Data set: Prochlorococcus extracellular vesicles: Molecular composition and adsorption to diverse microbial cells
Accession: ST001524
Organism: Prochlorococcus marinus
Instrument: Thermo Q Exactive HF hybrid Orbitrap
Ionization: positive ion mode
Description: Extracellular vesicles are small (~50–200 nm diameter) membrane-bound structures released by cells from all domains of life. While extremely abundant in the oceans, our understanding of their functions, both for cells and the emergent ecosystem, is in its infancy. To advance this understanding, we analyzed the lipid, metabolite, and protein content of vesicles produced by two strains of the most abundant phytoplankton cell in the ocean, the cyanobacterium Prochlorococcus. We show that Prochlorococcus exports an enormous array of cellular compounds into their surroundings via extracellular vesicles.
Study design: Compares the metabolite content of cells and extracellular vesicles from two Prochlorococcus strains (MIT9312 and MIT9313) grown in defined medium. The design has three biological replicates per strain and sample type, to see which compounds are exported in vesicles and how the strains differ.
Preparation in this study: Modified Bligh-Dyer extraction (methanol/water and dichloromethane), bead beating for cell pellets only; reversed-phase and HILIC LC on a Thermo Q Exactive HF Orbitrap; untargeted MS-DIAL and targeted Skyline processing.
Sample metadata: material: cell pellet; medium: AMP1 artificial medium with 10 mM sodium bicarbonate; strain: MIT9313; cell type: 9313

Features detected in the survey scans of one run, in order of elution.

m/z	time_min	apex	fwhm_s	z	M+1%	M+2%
139.062	8.95	3.4e5	17	-	-	-
282.601	8.95	3.0e5	9	2	35	-
111.067	8.95	2.2e5	22	-	-	-
142.061	8.95	2.1e5	17	-	-	-
213.107	8.95	2.1e5	15	-	-	-
337.145	8.95	2.1e5	8	-	-	-
224.019	8.95	1.9e5	11	-	-	-
399.129	8.95	1.5e5	10	-	-	-
483.006	8.95	1.4e5	8	-	-	-
347.132	8.95	1.3e5	6	-	-	-
182.091	8.95	1.2e5	10	-	-	-
564.194	8.95	1.0e5	5	-	-	-
281.023	8.95	9.2e4	12	-	-	-
149.046	8.97	7.6e5	14	1	4	-
612.412	8.97	3.8e5	15	1	37	-
260.588	8.97	3.5e5	6	-	-	-
184.083	8.97	2.6e5	14	-	-	-
393.078	8.97	1.6e5	10	-	-	-
274.122	8.97	1.4e5	14	-	-	-
247.079	8.97	1.3e5	11	-	-	-
125.035	8.98	6.6e5	14	-	-	-
207.099	8.98	5.9e5	12	-	-	-
97.040	8.98	3.1e5	16	-	-	-
199.070	8.98	2.9e5	16	-	-	-
113.046	8.98	1.7e5	17	-	-	-
171.076	8.98	9.7e4	8	-	-	-
112.062	8.98	8.9e4	12	-	-	-
189.087	9.00	5.3e5	9	-	-	-
183.075	9.00	3.6e5	17	-	-	-
269.040	9.00	1.3e5	6	-	-	-
224.078	9.00	1.2e5	12	-	-	-
714.028	9.00	9.8e4	35	-	-	-
177.113	9.00	9.2e4	18	-	-	-
166.013	9.00	7.3e4	6	-	-	-
130.050	9.01	3.2e5	9	-	-	-
192.138	9.01	1.8e5	22	-	-	-
214.099	9.01	1.7e5	89	-	-	-
166.184	9.01	1.3e5	4	-	-	-
172.060	9.01	9.2e4	6	-	-	-
480.191	9.03	1.4e5	9	-	-	-
152.048	9.03	8.8e4	9	-	-	-
193.108	9.04	1.0e5	12	-	-	-
170.092	9.04	8.5e4	6	-	-	-
101.071	9.06	7.3e5	47	-	-	-
111.092	9.06	7.2e5	6	-	-	-
113.108	9.06	3.1e5	4	-	-	-
119.084	9.06	2.4e5	5	-	-	-
114.103	9.06	1.8e5	3	-	-	-
99.092	9.06	1.6e5	9	-	-	-
716.025	9.06	1.6e5	72	-	-	-
245.186	9.06	1.5e5	8	-	-	-
102.092	9.06	1.5e5	7	-	-	-
313.175	9.06	1.3e5	6	-	-	-
239.149	9.06	1.2e5	5	-	-	-
400.244	9.06	1.1e5	16	-	-	-
312.041	9.06	9.9e4	5	-	-	-
193.134	9.06	7.9e4	11	-	-	-
195.088	9.06	7.7e4	15	-	-	-
84.081	9.06	7.4e4	4	-	-	-
199.181	9.06	6.9e4	5	-	-	-
270.279	9.06	6.7e4	10	-	-	-
138.055	9.07	1.1e5	8	-	-	-
211.181	9.07	1.1e5	37	-	-	-
186.124	9.07	8.2e4	35	-	-	-
157.108	9.07	7.6e4	6	-	-	-
203.043	9.07	7.5e4	21	-	-	-
220.118	9.09	6.4e5	9	1	9	-
84.064	9.09	2.3e5	332	-	-	-
113.091	9.09	1.4e5	19	-	-	-
105.043	9.09	1.4e5	19	-	-	-
142.119	9.09	1.3e5	15	-	-	-
202.108	9.09	8.8e4	20	-	-	-
178.097	9.09	8.0e4	16	-	-	-
189.114	9.09	7.0e4	5	-	-	-
110.055	9.10	1.9e5	12	-	-	-
178.109	9.10	8.6e4	11	-	-	-
204.087	9.12	1.1e5	8	-	-	-
167.093	9.12	1.0e5	25	-	-	-
139.050	9.14	2.1e5	9	-	-	-
183.037	9.14	7.0e4	7	-	-	-
417.555	9.17	7.0e4	5	-	-	-
167.154	9.24	6.7e4	19	-	-	-
240.109	9.26	6.0e5	13	1	10	-
258.109	9.26	8.2e4	8	-	-	-
345.003	9.27	7.5e4	18	-	-	-
119.082	9.29	4.4e5	5	-	-	-
106.087	9.32	2.5e5	19	-	-	-
718.022	9.32	2.2e5	74	-	-	-
104.107	9.32	9.3e4	25	-	-	-
184.108	9.34	2.6e5	40	-	-	-
720.019	9.34	1.8e5	71	-	-	-
722.015	9.34	1.1e5	42	-	-	-
343.006	9.34	9.4e4	47	-	-	-
95.061	9.35	7.5e5	19	1	7	-
408.175	9.35	1.4e5	17	-	-	-
152.057	9.35	1.2e5	13	-	-	-
199.121	9.35	1.1e5	16	-	-	-
91.055	9.37	2.2e5	21	-	-	-
284.099	9.37	1.0e5	10	-	-	-
160.076	9.41	9.0e4	18	-	-	-
215.043	9.45	1.1e5	11	-	-	-
157.097	9.48	2.4e5	14	-	-	-
491.253	9.48	1.5e5	9	1	36	-
94.546	9.51	1.6e5	17	-	-	-
230.113	9.51	9.6e4	16	-	-	-
210.197	9.52	7.0e4	28	-	-	-
157.170	9.54	4.6e5	21	-	-	-
190.107	9.54	4.5e5	17	-	-	-
335.145	9.54	1.0e5	10	-	-	-
147.076	9.54	7.5e4	15	-	-	-
119.082	9.57	3.2e5	6	-	-	-
126.078	9.57	1.4e5	13	-	-	-
176.071	9.57	1.4e5	28	-	-	-
155.070	9.58	2.5e5	11	-	-	-
109.051	9.58	9.9e4	12	-	-	-
234.097	9.58	9.4e4	7	-	-	-
97.051	9.62	8.4e4	10	-	-	-
182.190	9.62	8.2e4	5	-	-	-
231.116	9.65	9.2e4	39	-	-	-
112.062	9.65	6.6e4	12	-	-	-
395.048	9.66	6.3e5	48	-	-	-
713.566	9.66	9.8e4	25	-	-	-
548.066	9.66	6.8e4	31	-	-	-
417.555	9.68	1.4e5	26	-	-	-
601.069	9.68	6.8e4	24	-	-	-
209.981	9.69	7.9e4	33	-	-	-
552.560	9.72	9.0e4	28	-	-	-
218.114	9.74	4.1e5	10	-	-	-
85.077	9.76	7.8e5	27	-	-	-
119.082	9.76	2.7e5	4	-	-	-
361.101	9.76	1.9e5	25	-	-	-
121.053	9.76	1.3e5	4	-	-	-
230.047	9.76	1.2e5	49	-	-	-
443.058	9.76	9.8e4	30	-	-	-
239.037	9.76	9.0e4	44	-	-	-
551.561	9.76	7.4e4	16	-	-	-
199.048	9.76	6.8e4	13	-	-	-
153.984	9.76	6.7e4	19	-	-	-
165.055	9.77	6.1e5	9	1	9	-
123.044	9.77	3.9e5	8	-	-	-
119.049	9.77	1.8e5	9	-	-	-
223.108	9.77	1.1e5	9	-	-	-
498.057	9.77	8.2e4	31	-	-	-
95.050	9.77	8.1e4	7	-	-	-
344.074	9.77	6.6e4	17	-	-	-
606.062	9.79	2.3e5	22	-	-	-
147.044	9.79	1.8e5	7	-	-	-
311.548	9.79	8.3e4	21	-	-	-
825.063	9.79	8.1e4	23	-	-	-
762.025	9.79	7.1e4	7	-	-	-
224.058	9.79	7.1e4	7	-	-	-
551.062	9.80	6.3e5	34	-	-	-
555.056	9.80	4.6e5	33	-	-	-
344.041	9.80	3.6e5	44	-	-	-
874.074	9.80	3.5e5	29	-	-	-
873.075	9.80	3.3e5	24	-	-	-
609.057	9.80	3.0e5	33	1	20	-
425.176	9.80	2.9e5	39	1	17	-
664.058	9.80	2.6e5	36	-	-	-
339.048	9.80	2.2e5	43	-	-	-
876.071	9.80	2.1e5	24	-	-	-
871.078	9.80	2.0e5	20	-	-	-
232.044	9.80	1.5e5	53	-	-	-
823.068	9.80	1.5e5	25	-	-	-
654.073	9.80	9.2e4	29	-	-	-
878.068	9.80	8.3e4	18	-	-	-
711.569	9.80	7.3e4	14	-	-	-
327.130	9.80	6.6e4	7	-	-	-
660.064	9.82	6.4e5	41	-	-	-
662.061	9.82	4.7e5	42	-	-	-
244.093	9.82	3.6e5	6	1	13	-
452.045	9.82	2.2e5	41	-	-	-
821.071	9.82	1.9e5	31	-	-	-
206.102	9.82	1.6e5	7	-	-	-
604.065	9.82	1.5e5	28	-	-	-
712.568	9.82	9.7e4	13	-	-	-
715.563	9.82	9.0e4	18	1	59	-
287.044	9.83	7.6e5	43	-	-	-
283.050	9.83	7.5e5	43	-	-	-
173.092	9.83	5.5e5	11	1	9	-
389.056	9.83	5.2e5	45	-	-	-
242.223	9.83	5.0e5	22	-	-	-
556.054	9.83	3.6e5	35	1	41	-
723.052	9.83	2.7e5	48	-	-	-
819.073	9.83	2.2e5	22	-	-	-
397.044	9.83	1.9e5	43	-	-	-
449.048	9.83	1.0e5	37	-	-	-
214.017	9.83	9.5e4	25	-	-	-
502.051	9.83	7.2e4	22	-	-	-
815.078	9.83	6.8e4	19	-	-	-
873.573	9.83	6.5e4	12	-	-	-
450.048	9.85	7.4e5	42	-	-	-
505.048	9.85	2.5e5	40	-	-	-
445.054	9.85	2.3e5	38	-	-	-
447.051	9.85	2.2e5	32	-	-	-
608.058	9.85	1.7e5	20	-	-	-
143.154	9.85	1.7e5	19	-	-	-
341.044	9.85	1.6e5	35	-	-	-
549.064	9.85	1.3e5	27	-	-	-
364.552	9.85	1.3e5	20	-	-	-
